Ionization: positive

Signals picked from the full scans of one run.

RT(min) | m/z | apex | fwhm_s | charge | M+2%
0.07 | 121.122 | 5.8e6 | 8 | - | -
0.07 | 103.112 | 3.5e6 | 8 | - | -
0.26 | 102.091 | 2.8e6 | 8 | 1 | -
0.30 | 102.091 | 3.3e6 | 20 | - | -
0.52 | 121.122 | 6.8e6 | 22 | - | -
0.52 | 103.112 | 3.7e6 | 8 | 1 | -
0.52 | 102.091 | 3.3e6 | 25 | - | -
0.62 | 121.122 | 6.4e6 | 7 | - | -
0.62 | 103.112 | 3.6e6 | 22 | 1 | -
0.66 | 125.986 | 6.9e5 | 7 | - | -
0.68 | 129.040 | 4.3e6 | 5 | 1 | 15
0.70 | 151.035 | 1.8e7 | 6 | 1 | 11
0.70 | 110.009 | 1.8e7 | 6 | 1 | 1
0.70 | 170.066 | 1.6e7 | 6 | 1 | 12
0.70 | 223.989 | 3.9e6 | 6 | 1 | 31
0.70 | 156.014 | 3.1e6 | 6 | 1 | 14
0.70 | 284.046 | 2.7e6 | 6 | 1 | 29
0.70 | 128.019 | 2.6e6 | 5 | 1 | 13
0.70 | 189.097 | 2.5e6 | 6 | 1 | 13
0.70 | 125.986 | 2.4e6 | 5 | 1 | -
0.70 | 171.067 | 1.9e6 | 6 | 1 | 9
0.70 | 265.015 | 1.9e6 | 6 | 1 | 28
0.70 | 147.050 | 1.4e6 | 6 | 1 | 13
0.70 | 167.013 | 1.3e6 | 6 | 1 | -
0.70 | 175.045 | 1.1e6 | 6 | 1 | 14
0.70 | 132.998 | 9.4e5 | 6 | 1 | 13
0.70 | 146.165 | 9.2e5 | 7 | 1 | -
0.70 | 303.077 | 8.1e5 | 6 | 1 | 29
0.70 | 114.988 | 7.9e5 | 6 | 1 | 9
0.70 | 105.003 | 7.6e5 | 6 | 1 | 12
0.70 | 186.044 | 6.5e5 | 6 | 1 | -
0.70 | 258.997 | 5.3e5 | 6 | - | -
0.70 | 169.046 | 5.2e5 | 5 | 1 | 13
0.70 | 145.017 | 5.1e5 | 6 | - | -
0.70 | 261.030 | 5.1e5 | 6 | 1 | 37
0.70 | 130.040 | 5.0e5 | 6 | 1 | -
0.70 | 171.992 | 4.8e5 | 6 | - | -
0.72 | 243.020 | 1.3e6 | 6 | 1 | 28
0.72 | 241.999 | 1.2e6 | 6 | 1 | 29
0.72 | 239.966 | 1.1e6 | 6 | 1 | 13
0.72 | 200.973 | 7.7e5 | 6 | 1 | 30
0.74 | 147.113 | 2.7e6 | 4 | - | -
0.74 | 130.086 | 4.8e5 | 5 | - | -
0.76 | 236.905 | 1.2e6 | 4 | - | -
0.79 | 290.847 | 8.3e6 | 5 | - | -
0.79 | 206.886 | 7.5e6 | 5 | - | -
0.79 | 292.845 | 2.4e6 | 5 | - | -
0.79 | 208.884 | 1.6e6 | 5 | - | -
0.79 | 374.809 | 1.4e6 | 5 | - | -
0.79 | 112.087 | 1.4e6 | 9 | 1 | -
0.81 | 212.852 | 3.2e6 | 5 | - | -
0.81 | 174.896 | 2.3e6 | 4 | - | -
0.81 | 189.160 | 1.8e6 | 7 | 1 | -
0.83 | 222.988 | 4.6e6 | 5 | - | -
0.83 | 302.988 | 2.6e6 | 5 | - | -
0.83 | 256.982 | 2.6e6 | 5 | - | -
0.83 | 208.973 | 1.3e6 | 5 | - | -
0.83 | 306.950 | 1.1e6 | 5 | - | -
0.83 | 223.972 | 9.4e5 | 4 | - | -
0.83 | 130.049 | 6.7e5 | 7 | - | -
0.83 | 222.029 | 4.8e5 | 5 | - | -
0.85 | 104.107 | 2.6e7 | 9 | 1 | -
0.85 | 185.032 | 1.5e7 | 5 | 1 | 7
0.85 | 175.119 | 8.5e5 | 5 | - | -
0.85 | 168.006 | 6.6e5 | 5 | - | -
0.85 | 320.965 | 5.2e5 | 5 | - | -
0.85 | 354.959 | 5.1e5 | 5 | - | -
0.85 | 164.074 | 4.9e5 | 10 | - | -
0.87 | 104.107 | 2.9e7 | 5 | 1 | -
0.87 | 104.071 | 1.8e7 | 4 | 1 | -
0.87 | 102.055 | 1.7e6 | 6 | 1 | -
0.87 | 186.016 | 1.6e6 | 5 | - | -
0.87 | 399.090 | 1.3e6 | 9 | 1 | -
0.87 | 134.045 | 1.2e6 | 4 | - | -
0.89 | 147.076 | 6.0e7 | 9 | 1 | 1
0.89 | 148.060 | 4.8e7 | 9 | 1 | 1
0.89 | 219.026 | 3.4e7 | 9 | 1 | 7
0.89 | 130.050 | 1.9e7 | 5 | 1 | 1
0.89 | 184.073 | 1.0e6 | 15 | 1 | -
0.89 | 176.103 | 8.2e5 | 9 | 1 | -
0.89 | 328.124 | 7.4e5 | 11 | - | -
0.89 | 203.053 | 5.1e5 | 10 | - | -
0.89 | 282.087 | 5.0e5 | 9 | 2 | -
0.89 | 201.016 | 4.9e5 | 8 | - | -
0.92 | 249.037 | 4.5e6 | 8 | 1 | 7
0.92 | 145.050 | 1.3e6 | 5 | 1 | 7
0.92 | 134.081 | 5.4e5 | 6 | - | -
0.92 | 122.027 | 5.3e5 | 11 | - | -
0.92 | 191.103 | 4.8e5 | 6 | - | -
0.94 | 130.050 | 1.9e7 | 8 | 1 | 1
0.94 | 381.079 | 1.1e7 | 6 | 1 | 7
0.94 | 490.177 | 3.3e6 | 6 | 1 | 2
0.94 | 133.061 | 2.0e6 | 5 | - | -
0.94 | 102.055 | 1.8e6 | 18 | 1 | -
0.94 | 120.065 | 1.6e6 | 19 | 1 | -
0.94 | 286.092 | 1.1e6 | 5 | 1 | -
0.94 | 131.118 | 9.3e5 | 5 | - | -
0.94 | 116.071 | 7.9e5 | 5 | - | -
0.94 | 723.196 | 6.9e5 | 5 | - | -
0.94 | 147.071 | 5.3e5 | 6 | - | -
